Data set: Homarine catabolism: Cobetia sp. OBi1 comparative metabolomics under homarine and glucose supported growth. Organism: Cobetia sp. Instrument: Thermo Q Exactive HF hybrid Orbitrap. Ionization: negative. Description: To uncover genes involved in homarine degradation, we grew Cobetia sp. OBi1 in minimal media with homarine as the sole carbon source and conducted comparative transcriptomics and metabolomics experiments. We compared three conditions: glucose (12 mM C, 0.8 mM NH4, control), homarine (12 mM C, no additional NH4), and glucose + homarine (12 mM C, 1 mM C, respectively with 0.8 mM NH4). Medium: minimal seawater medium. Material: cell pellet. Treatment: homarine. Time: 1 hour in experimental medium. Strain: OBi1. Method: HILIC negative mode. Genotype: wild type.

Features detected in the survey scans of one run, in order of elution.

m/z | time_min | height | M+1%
134.035 | 1.42 | 1.7e5 | -
118.040 | 1.42 | 1.7e5 | -
96.056 | 1.42 | 1.4e5 | -
149.046 | 1.42 | 8.7e4 | -
184.984 | 1.42 | 7.4e4 | -
754.502 | 1.42 | 5.3e4 | -
165.077 | 1.42 | 4.8e4 | -
309.280 | 1.42 | 4.2e4 | -
204.088 | 1.42 | 4.1e4 | -
127.039 | 1.42 | 3.8e4 | -
93.045 | 1.42 | 3.5e4 | -
728.523 | 1.43 | 2.7e5 | 50
714.508 | 1.43 | 1.7e5 | 46
307.228 | 1.43 | 1.7e5 | -
265.148 | 1.43 | 1.2e5 | -
716.522 | 1.43 | 8.0e4 | -
94.996 | 1.43 | 3.6e4 | -
680.470 | 1.43 | 3.1e4 | -
420.744 | 1.45 | 2.6e5 | 48
688.492 | 1.45 | 2.6e5 | 41
433.752 | 1.45 | 2.1e5 | 49
702.508 | 1.45 | 1.8e5 | 40
447.134 | 1.45 | 1.0e5 | -
868.510 | 1.45 | 9.6e4 | 36
842.495 | 1.45 | 9.5e4 | -
742.540 | 1.45 | 8.0e4 | -
697.291 | 1.45 | 6.6e4 | -
645.450 | 1.45 | 5.8e4 | -
297.243 | 1.45 | 4.7e4 | -
447.767 | 1.45 | 4.7e4 | -
700.488 | 1.45 | 4.3e4 | -
594.450 | 1.45 | 4.1e4 | -
427.752 | 1.47 | 1.5e5 | 46
440.760 | 1.47 | 9.4e4 | 41
251.096 | 1.47 | 7.1e4 | -
239.060 | 1.47 | 3.6e4 | -
355.187 | 1.47 | 3.3e4 | -
269.248 | 1.47 | 3.2e4 | -
248.080 | 1.49 | 2.7e5 | 36
168.989 | 1.49 | 6.2e4 | -
239.129 | 1.49 | 5.4e4 | -
225.186 | 1.49 | 4.3e4 | -
61.009 | 1.49 | 3.1e4 | -
227.201 | 1.50 | 2.2e5 | -
241.144 | 1.50 | 1.6e5 | -
221.154 | 1.50 | 1.0e5 | -
224.056 | 1.50 | 7.4e4 | -
269.212 | 1.50 | 6.2e4 | -
371.077 | 1.50 | 5.8e4 | -
309.171 | 1.50 | 5.4e4 | -
277.181 | 1.50 | 4.6e4 | -
110.035 | 1.52 | 2.2e5 | -
147.067 | 1.52 | 1.9e5 | -
122.035 | 1.52 | 1.4e5 | -
138.066 | 1.52 | 1.4e5 | -
197.154 | 1.52 | 9.9e4 | -
271.228 | 1.52 | 6.4e4 | -
241.072 | 1.52 | 5.3e4 | -
274.048 | 1.52 | 3.4e4 | -
236.105 | 1.52 | 3.3e4 | -
421.748 | 1.52 | 3.1e4 | -
185.154 | 1.54 | 2.1e5 | -
401.088 | 1.54 | 1.3e5 | -
201.149 | 1.54 | 6.7e4 | -
213.186 | 1.54 | 4.8e4 | -
241.217 | 1.54 | 4.7e4 | -
671.466 | 1.54 | 3.2e4 | -
187.133 | 1.55 | 1.3e5 | -
313.239 | 1.55 | 4.9e4 | -
183.138 | 1.57 | 1.1e5 | -
118.991 | 1.57 | 9.6e4 | -
229.144 | 1.57 | 5.4e4 | -
169.123 | 1.57 | 4.9e4 | -
285.207 | 1.57 | 3.1e4 | -
253.144 | 1.59 | 9.6e4 | -
213.149 | 1.59 | 4.9e4 | -
93.019 | 1.59 | 3.1e4 | -
336.327 | 1.61 | 9.9e4 | -
212.018 | 1.61 | 9.1e4 | -
211.278 | 1.61 | 6.6e4 | -
209.154 | 1.61 | 5.6e4 | -
214.080 | 1.62 | 2.7e5 | -
61.027 | 1.62 | 6.2e4 | -
155.107 | 1.62 | 5.1e4 | -
158.016 | 1.62 | 4.4e4 | -
199.133 | 1.62 | 3.8e4 | -
211.133 | 1.62 | 3.3e4 | -
177.091 | 1.64 | 4.1e4 | -
132.867 | 1.64 | 3.8e4 | -
170.027 | 1.64 | 3.3e4 | -
215.068 | 1.64 | 3.2e4 | -
130.040 | 1.66 | 2.6e5 | -
121.051 | 1.66 | 2.5e5 | -
118.040 | 1.66 | 2.2e5 | -
157.051 | 1.66 | 1.6e5 | -
116.024 | 1.66 | 9.0e4 | -
119.060 | 1.66 | 7.5e4 | -
185.082 | 1.66 | 5.7e4 | -
68.024 | 1.66 | 5.0e4 | -
146.035 | 1.66 | 4.5e4 | -
160.051 | 1.66 | 4.5e4 | -
107.933 | 1.66 | 3.1e4 | -
143.034 | 1.66 | 3.0e4 | -
201.113 | 1.68 | 1.8e5 | -
159.102 | 1.68 | 1.1e5 | -
141.000 | 1.69 | 2.3e5 | -
183.004 | 1.69 | 4.5e4 | -
99.925 | 1.69 | 3.2e4 | -
212.133 | 1.71 | 6.7e4 | -
141.091 | 1.71 | 4.1e4 | -
123.901 | 1.73 | 1.2e5 | -
206.046 | 1.73 | 3.8e4 | -
63.961 | 1.73 | 3.3e4 | -
163.076 | 1.73 | 3.1e4 | -
103.039 | 1.74 | 2.4e5 | -
165.040 | 1.74 | 1.1e5 | -
275.114 | 1.74 | 7.9e4 | -
94.037 | 1.74 | 3.6e4 | -
103.014 | 1.74 | 3.3e4 | -
185.118 | 1.76 | 7.6e4 | -
258.081 | 1.76 | 3.4e4 | -
214.081 | 1.78 | 2.6e5 | -
165.018 | 1.78 | 4.4e4 | -
94.962 | 1.78 | 4.0e4 | -
135.035 | 1.78 | 3.4e4 | -
227.107 | 1.80 | 1.4e5 | -
414.876 | 1.80 | 3.3e4 | -
95.984 | 1.80 | 3.2e4 | -
85.028 | 1.81 | 2.7e5 | -
239.140 | 1.81 | 8.8e4 | -
305.082 | 1.81 | 4.3e4 | -
61.004 | 1.81 | 3.8e4 | -
145.086 | 1.83 | 1.7e5 | -
185.027 | 1.83 | 1.0e5 | -
129.029 | 1.83 | 4.0e4 | -
158.911 | 1.83 | 3.3e4 | -
160.911 | 1.83 | 3.3e4 | -
156.943 | 1.83 | 3.3e4 | -
207.012 | 1.85 | 2.3e5 | -
145.013 | 1.85 | 3.4e4 | -
127.075 | 1.87 | 4.0e4 | -
171.102 | 1.88 | 1.0e5 | -
227.129 | 1.88 | 5.1e4 | -
155.070 | 1.88 | 4.2e4 | -
127.050 | 1.88 | 4.2e4 | -
137.939 | 1.88 | 3.4e4 | -
185.064 | 1.88 | 3.4e4 | -
152.046 | 1.88 | 3.3e4 | -
120.056 | 1.90 | 3.0e5 | -
121.051 | 1.90 | 2.9e5 | -
68.013 | 1.90 | 2.9e5 | -
136.051 | 1.90 | 2.8e5 | -
82.029 | 1.90 | 2.6e5 | -
110.035 | 1.90 | 2.5e5 | -
105.045 | 1.90 | 2.4e5 | -
66.008 | 1.90 | 2.2e5 | -
163.062 | 1.90 | 2.2e5 | -
148.051 | 1.90 | 2.2e5 | -
133.051 | 1.90 | 2.1e5 | -
131.035 | 1.90 | 2.1e5 | -
122.035 | 1.90 | 1.9e5 | -
147.067 | 1.90 | 1.8e5 | -
150.066 | 1.90 | 1.8e5 | -
97.040 | 1.90 | 1.8e5 | -
159.067 | 1.90 | 1.7e5 | -
134.035 | 1.90 | 1.7e5 | -
177.077 | 1.90 | 1.7e5 | -
179.034 | 1.90 | 1.6e5 | -
186.078 | 1.90 | 1.6e5 | -
138.066 | 1.90 | 1.6e5 | -
76.987 | 1.90 | 1.4e5 | -
171.067 | 1.90 | 1.3e5 | -
108.055 | 1.90 | 1.3e5 | -
107.024 | 1.90 | 1.2e5 | -
96.056 | 1.90 | 1.2e5 | -
134.071 | 1.90 | 1.2e5 | -
121.040 | 1.90 | 1.2e5 | -
175.062 | 1.90 | 1.1e5 | -
108.019 | 1.90 | 1.1e5 | -
76.003 | 1.90 | 1.1e5 | -
67.029 | 1.90 | 1.0e5 | -
381.089 | 1.90 | 1.0e5 | -
69.008 | 1.90 | 9.5e4 | -
383.095 | 1.90 | 9.1e4 | -
149.046 | 1.90 | 9.0e4 | -
172.062 | 1.90 | 8.9e4 | -
104.024 | 1.90 | 8.4e4 | -
84.019 | 1.90 | 8.2e4 | -
116.024 | 1.90 | 7.9e4 | -
123.066 | 1.90 | 7.4e4 | -
202.073 | 1.90 | 7.1e4 | -
198.078 | 1.90 | 7.0e4 | -
160.062 | 1.90 | 6.4e4 | -
174.078 | 1.90 | 5.9e4 | -
135.055 | 1.90 | 5.8e4 | -
190.073 | 1.90 | 5.7e4 | -
184.062 | 1.90 | 5.2e4 | -
165.077 | 1.90 | 5.2e4 | -
98.035 | 1.90 | 5.0e4 | -
135.030 | 1.90 | 4.9e4 | -
